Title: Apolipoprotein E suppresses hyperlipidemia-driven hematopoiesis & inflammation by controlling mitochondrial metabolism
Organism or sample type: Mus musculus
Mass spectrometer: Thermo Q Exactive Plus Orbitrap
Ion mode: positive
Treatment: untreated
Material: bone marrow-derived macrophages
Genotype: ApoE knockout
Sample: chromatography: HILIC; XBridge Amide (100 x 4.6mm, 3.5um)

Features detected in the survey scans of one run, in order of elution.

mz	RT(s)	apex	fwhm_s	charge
199.9989	481	3.2e5	24	-
184.0452	481	3.0e5	20	-
131.1178	481	2.9e5	27	-
331.0603	481	2.4e5	14	-
145.1078	481	2.1e5	14	-
240.0652	481	1.9e5	22	-
146.1174	481	1.9e5	15	-
226.0474	481	1.9e5	15	-
202.0707	481	1.7e5	7	-
155.1177	481	1.6e5	14	-
185.0211	481	1.6e5	25	-
288.0869	481	1.4e5	12	-
346.3308	481	1.3e5	30	-
139.0178	481	1.3e5	22	-
100.1120	481	1.2e5	61	-
211.2730	481	1.2e5	15	-
129.1384	481	1.2e5	15	-
189.1230	481	1.1e5	22	-
141.0656	481	1.1e5	35	-
194.0784	481	1.0e5	20	-
240.0274	481	1.0e5	22	-
295.1315	481	1.0e5	12	-
210.0733	481	1.0e5	9	-
151.0559	481	9.7e4	10	-
137.9482	481	9.6e4	42	-
305.0450	481	9.1e4	7	-
225.1887	481	7.5e4	44	-
127.0864	481	7.5e4	61	-
303.0655	481	6.3e4	7	-
215.9315	481	5.5e4	10	-
203.0313	483	7.4e5	8	-
168.0628	483	4.8e5	8	-
114.8926	483	3.8e5	39	-
206.0272	483	2.7e5	14	-
113.1072	483	2.2e5	30	-
184.0368	483	1.9e5	10	-
210.0524	483	1.9e5	12	-
182.1020	483	1.8e5	12	-
121.9743	483	1.5e5	42	-
334.2217	483	1.5e5	9	-
158.1650	483	1.4e5	20	-
150.0518	483	1.4e5	14	-
129.1020	483	1.3e5	64	-
175.0010	483	1.2e5	22	-
124.0239	483	1.1e5	19	-
170.8541	483	9.6e4	41	-
116.1069	483	8.9e4	49	-
262.2010	483	8.6e4	29	-
165.0756	483	7.8e4	10	-
150.0663	483	6.9e4	8	-
136.0967	483	6.8e4	10	-
193.1181	483	6.6e4	15	-
228.2320	483	5.5e4	9	-
200.9963	484	4.6e5	25	-
98.9186	484	3.4e5	37	-
104.0527	484	2.4e5	15	-
246.2060	484	2.1e5	29	-
180.9782	484	1.6e5	46	-
247.0037	484	1.6e5	12	-
262.9773	484	1.4e5	12	-
151.0963	484	1.3e5	94	-
323.0393	484	1.3e5	8	-
158.1537	484	1.3e5	37	-
339.0168	484	1.1e5	12	-
297.9905	484	8.8e4	10	-
218.0334	484	8.2e4	22	-
304.0073	484	7.1e4	22	-
125.0820	484	6.1e4	15	-
109.0760	484	5.8e4	27	-
126.1025	484	4.5e4	12	-
139.0501	486	1.0e6	15	1
262.9812	486	1.6e5	30	-
150.0528	486	1.4e5	8	-
131.0815	486	1.4e5	91	-
264.1590	486	1.1e5	12	-
260.0439	486	1.1e5	24	-
110.0712	486	8.7e4	61	-
239.9771	486	8.5e4	19	-
232.0486	486	7.9e4	12	-
311.0342	486	7.8e4	9	-
263.0313	486	7.2e4	35	-
246.7838	486	7.1e4	25	-
168.1228	486	7.1e4	73	-
261.1307	486	6.8e4	29	-
194.1173	488	1.1e6	30	1
118.0814	488	6.8e5	7	-
328.1385	488	5.3e5	17	1
258.1698	488	4.0e5	24	-
202.1800	488	3.2e5	61	-
170.1286	488	3.0e5	32	-
118.0799	488	2.8e5	12	-
209.9958	488	2.6e5	10	-
194.0220	488	2.0e5	12	-
180.9871	488	1.6e5	10	-
150.0631	488	1.5e5	12	-
118.0776	488	1.4e5	14	-
118.0388	488	1.3e5	9	-
248.1696	488	1.2e5	47	-
165.0133	488	1.2e5	12	-
279.0929	488	9.8e4	71	-
111.0915	488	8.0e4	57	-
172.8513	488	7.5e4	36	-
244.7865	488	7.2e4	24	-
186.8281	488	6.3e4	24	-
180.1049	488	5.7e4	12	-
127.1228	488	5.1e4	12	-
310.1673	488	4.3e4	22	-
118.0896	489	7.9e5	14	-
69.0448	489	1.3e5	46	-
162.0758	489	1.1e5	24	-
83.0627	489	1.0e5	37	-
153.0631	489	7.5e4	15	-
284.9718	489	7.3e4	42	-
116.8908	489	6.5e4	24	-
83.0624	489	6.4e4	14	-
96.0636	489	6.1e4	20	-
228.8126	489	5.8e4	20	-
454.2205	489	5.6e4	7	-
230.8099	489	5.5e4	24	-
172.1525	489	4.2e4	15	-
118.0905	491	9.7e5	15	-
402.2114	491	2.8e5	12	-
118.0930	491	1.7e5	14	-
118.1326	491	1.7e5	10	-
250.1799	491	1.5e5	10	-
118.1001	491	1.4e5	10	-
382.2163	491	1.3e5	9	-
120.9870	491	7.5e4	20	-
231.1448	491	7.3e4	9	-
279.1910	491	6.4e4	8	-
257.1469	493	6.3e5	8	-
178.0861	493	6.0e5	10	-
130.0862	493	3.2e5	37	-
162.1123	493	2.3e5	20	-
320.2064	493	1.1e5	7	-
166.1071	493	1.0e5	12	-
217.1044	493	1.0e5	41	-
375.2478	493	6.1e4	7	-
145.0970	493	6.1e4	22	-
245.1147	493	4.9e4	9	-
222.1486	495	4.8e5	15	1
119.0833	495	4.4e5	15	-
118.0918	495	3.3e5	15	-
230.1497	495	1.6e5	15	-
118.0944	495	1.6e5	12	-
118.0403	495	1.4e5	10	-
506.2769	495	8.9e4	39	-
251.1963	496	3.4e5	8	-
124.0869	496	3.3e5	57	-
144.1382	496	5.1e4	10	-
221.1857	498	2.6e5	7	-
104.1104	498	2.3e5	7	-
202.1548	498	1.6e5	7	-
148.1138	500	2.1e5	7	-
60.0446	501	7.1e5	99	-
186.9952	501	4.1e5	41	-
153.0900	501	3.9e5	10	-
117.1135	501	3.3e5	10	-
155.0870	501	1.4e5	10	-
182.0709	501	1.0e5	13	-
123.0551	503	4.6e5	88	-
236.1642	503	3.1e5	10	-
290.1958	503	8.0e4	10	-
320.0646	503	7.4e4	14	-
146.0187	505	6.3e5	46	-
351.1576	505	1.8e5	17	-
301.1864	505	1.5e5	17	-
126.0547	505	1.2e5	89	-
324.1581	505	1.1e5	17	-
279.0382	505	1.0e5	17	-
305.1563	505	6.5e4	15	-
263.0609	505	6.1e4	12	-
82.0263	505	5.4e4	30	-
138.0549	506	1.1e6	15	1
177.1346	506	4.5e5	10	-
205.1201	506	2.6e5	7	-
422.1946	506	1.5e5	17	-
196.1077	506	1.3e5	13	-
204.1051	506	9.1e4	13	-
136.9610	506	6.5e4	8	-
182.0727	508	2.4e5	15	-
197.1034	508	1.1e5	7	-
299.9773	508	9.4e4	10	-
280.0487	508	8.9e4	12	-
320.0379	508	5.8e4	12	-
204.1128	510	8.3e5	13	-
204.1149	510	5.0e5	13	-
242.0186	510	3.6e5	15	-
223.1074	510	3.4e5	15	-
204.1356	510	3.1e5	13	-
226.0444	510	2.6e5	15	-
119.0490	510	1.8e5	15	-
204.1385	510	1.7e5	13	-
85.0277	510	1.4e5	13	-
204.1550	510	1.4e5	12	-
115.0865	510	1.1e5	84	-
320.2060	510	1.1e5	10	-
203.0762	510	1.1e5	15	-
187.1261	510	1.1e5	88	-
294.1724	510	9.4e4	46	-
